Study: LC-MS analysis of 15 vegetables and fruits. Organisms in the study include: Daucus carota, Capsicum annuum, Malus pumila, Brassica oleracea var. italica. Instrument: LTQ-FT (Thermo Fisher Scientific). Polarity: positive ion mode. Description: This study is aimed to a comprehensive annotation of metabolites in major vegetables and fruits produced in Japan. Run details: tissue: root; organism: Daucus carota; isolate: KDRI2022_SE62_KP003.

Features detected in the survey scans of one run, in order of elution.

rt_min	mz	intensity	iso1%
11.35	872.560	8.0e4	-
11.55	265.113	3.0e5	-
11.55	277.139	1.5e5	-
11.63	475.177	8.8e4	-
11.72	185.032	9.7e4	-
11.75	395.058	2.5e5	14
11.75	147.076	2.0e5	-
11.75	490.138	1.3e5	-
11.75	393.126	7.9e4	-
11.75	541.126	7.8e4	-
11.80	293.145	5.5e5	-
11.80	489.190	3.9e5	-
11.80	503.171	3.3e5	18
11.80	432.171	3.0e5	18
11.80	446.150	2.3e5	-
11.80	665.223	1.8e5	-
11.80	476.159	1.6e5	-
11.80	184.073	7.9e4	-
11.89	557.110	1.1e5	-
11.89	614.023	8.5e4	-
11.94	460.165	3.4e5	-
11.94	622.218	1.9e5	-
11.94	462.181	8.5e4	-
11.94	517.009	7.0e4	-
11.94	309.058	6.7e4	-
11.98	446.185	4.5e5	18
12.02	284.133	1.4e5	-
12.08	490.175	4.8e5	15
12.08	270.118	1.4e5	-
12.08	258.110	1.3e5	-
12.08	148.060	1.1e5	-
12.13	279.047	3.7e5	-
12.13	441.100	3.1e5	-
12.13	723.194	2.1e5	-
12.13	261.036	1.2e5	-
12.17	343.123	2.1e6	13
12.17	685.238	7.5e5	26
12.17	667.228	7.4e5	28
12.17	505.175	4.7e5	21
12.17	829.282	1.0e5	-
12.17	847.290	9.6e4	-
12.21	345.140	1.9e5	-
12.21	361.135	1.1e5	-
12.25	411.089	5.7e5	15
12.25	183.086	3.6e5	-
12.25	603.152	2.3e5	-
12.25	390.160	2.2e5	-
12.25	783.214	2.0e5	-
12.25	520.187	1.6e5	-
12.25	535.185	1.4e5	-
12.25	765.210	1.2e5	-
12.31	385.133	2.4e6	15
12.31	547.186	4.6e5	23
12.31	373.134	4.2e5	-
12.31	417.159	2.8e5	-
12.31	291.047	9.4e4	-
12.31	223.081	7.3e4	-
12.36	355.123	2.3e6	14
12.36	709.238	1.5e6	28
12.36	234.097	9.6e5	10
12.36	739.249	7.6e5	29
12.36	193.070	5.3e5	-
12.36	393.079	3.1e5	-
12.36	423.089	2.0e5	-
12.36	585.142	1.7e5	-
12.36	372.149	1.7e5	-
12.36	266.123	1.4e5	-
12.36	211.081	1.0e5	-
12.41	517.176	6.5e5	20
12.41	319.102	2.9e5	-
12.41	555.131	2.7e5	-
12.41	871.294	1.2e5	-
12.41	337.113	1.2e5	-
12.41	145.049	9.3e4	-
12.41	670.708	6.8e4	-
12.45	679.228	2.5e6	27
12.45	289.091	8.5e5	11
12.45	487.165	8.3e5	21
12.45	843.093	1.6e5	-
12.45	747.089	1.5e5	-
12.45	671.964	1.2e5	-
12.45	414.161	1.1e5	-
12.45	615.788	8.3e4	-
12.45	259.081	7.7e4	-
12.49	325.112	2.4e7	14
12.49	649.218	3.8e6	28
12.49	342.139	7.3e5	-
12.49	525.121	6.6e5	-
12.49	363.068	5.4e5	17
12.49	307.102	3.3e5	-
12.49	504.192	3.2e5	-
12.49	384.149	2.0e5	-
12.49	841.278	1.6e5	-
12.49	271.080	1.3e5	-
12.49	879.232	1.1e5	-
12.49	613.694	1.0e5	-
12.49	610.566	9.6e4	-
12.49	198.097	9.5e4	-
12.49	959.676	9.4e4	-
12.49	849.230	9.0e4	-
12.49	469.153	8.3e4	-
12.49	846.070	7.9e4	-
12.55	219.026	4.5e5	-
12.55	687.173	3.6e5	-
12.55	204.086	2.7e5	-
12.55	677.020	2.7e5	-
12.55	673.220	2.4e5	-
12.55	675.749	2.3e5	-
12.55	717.182	2.0e5	-
12.55	614.738	2.0e5	-
12.55	612.645	1.7e5	-
12.55	666.243	1.6e5	-
12.55	811.275	1.0e5	-
12.55	714.260	7.9e4	-
12.55	751.771	7.6e4	-
12.60	667.228	5.2e5	-
12.60	697.239	3.9e5	-
12.60	748.641	1.5e5	-
12.60	696.255	1.0e5	-
12.65	573.141	2.5e5	25
12.65	753.204	1.9e5	-
12.65	552.213	1.5e5	-
12.65	735.195	1.3e5	-
12.65	915.256	1.1e5	-
12.65	897.242	7.3e4	-
12.70	249.037	8.6e5	-
12.70	228.107	1.9e5	-
12.75	314.144	1.7e5	-
12.80	608.240	8.9e4	-
12.80	284.134	7.9e4	-
12.85	885.246	1.6e5	40
12.89	723.194	7.8e5	30
12.89	446.186	5.8e5	16
12.89	783.215	1.9e5	-
12.89	1065.313	1.6e5	-
12.93	432.170	1.6e5	-
12.93	706.185	1.4e5	-
12.99	363.068	3.8e5	-
12.99	687.175	2.4e5	-
12.99	829.283	1.8e5	-
12.99	750.204	1.2e5	-
12.99	526.126	7.3e4	-
13.03	325.112	9.1e6	14
13.03	649.218	3.2e6	27
13.03	487.165	1.7e6	22
13.03	343.123	1.2e6	13
13.03	667.228	7.1e5	29
13.03	289.091	5.7e5	14
13.03	505.171	4.7e5	21
13.03	973.323	2.0e5	-
13.03	686.245	9.8e4	-
13.07	286.092	5.5e5	14
13.12	381.079	3.9e6	13
13.12	458.186	3.1e6	19
13.12	811.270	4.4e5	35
13.12	365.105	2.5e5	18
13.12	307.102	2.2e5	-
13.16	360.149	3.2e6	13
13.16	388.181	9.1e5	15
13.16	342.139	4.0e5	-
13.16	685.240	2.9e5	-
13.16	707.226	2.1e5	26
13.16	847.297	1.3e5	41
13.16	486.182	9.5e4	-
13.16	490.175	7.0e4	-
13.16	991.340	7.0e4	-
13.16	1135.373	6.6e4	-
13.20	504.192	1.3e6	-
13.20	525.121	4.4e5	16
13.20	666.244	3.7e5	-
13.20	828.297	1.1e5	-
13.20	505.214	1.1e5	-
13.26	246.060	3.2e5	-
13.26	846.306	1.5e5	-
13.26	1029.281	8.1e4	-
13.26	386.165	6.7e4	-
13.32	264.071	1.0e6	9
13.32	702.265	5.7e5	27
13.32	705.184	4.6e5	-
13.32	684.256	3.5e5	-
13.32	867.235	1.5e5	28
13.32	1044.381	1.4e5	-
13.38	885.248	1.5e5	-
13.43	522.202	1.4e6	20
13.43	864.318	1.7e5	-
13.43	1206.439	6.9e4	-
13.48	543.131	2.2e6	20
13.48	1026.371	2.5e5	-
13.48	1047.298	2.4e5	36
13.48	527.157	1.8e5	-
13.55	193.070	4.4e5	-
13.55	385.133	1.6e5	-
13.62	607.170	1.3e5	-
13.71	571.234	1.3e5	-
13.71	783.213	1.2e5	31
13.71	263.016	1.2e5	-
13.71	738.151	8.8e4	38
13.71	712.198	8.7e4	61
13.71	605.204	8.2e4	-
13.71	883.261	8.2e4	58
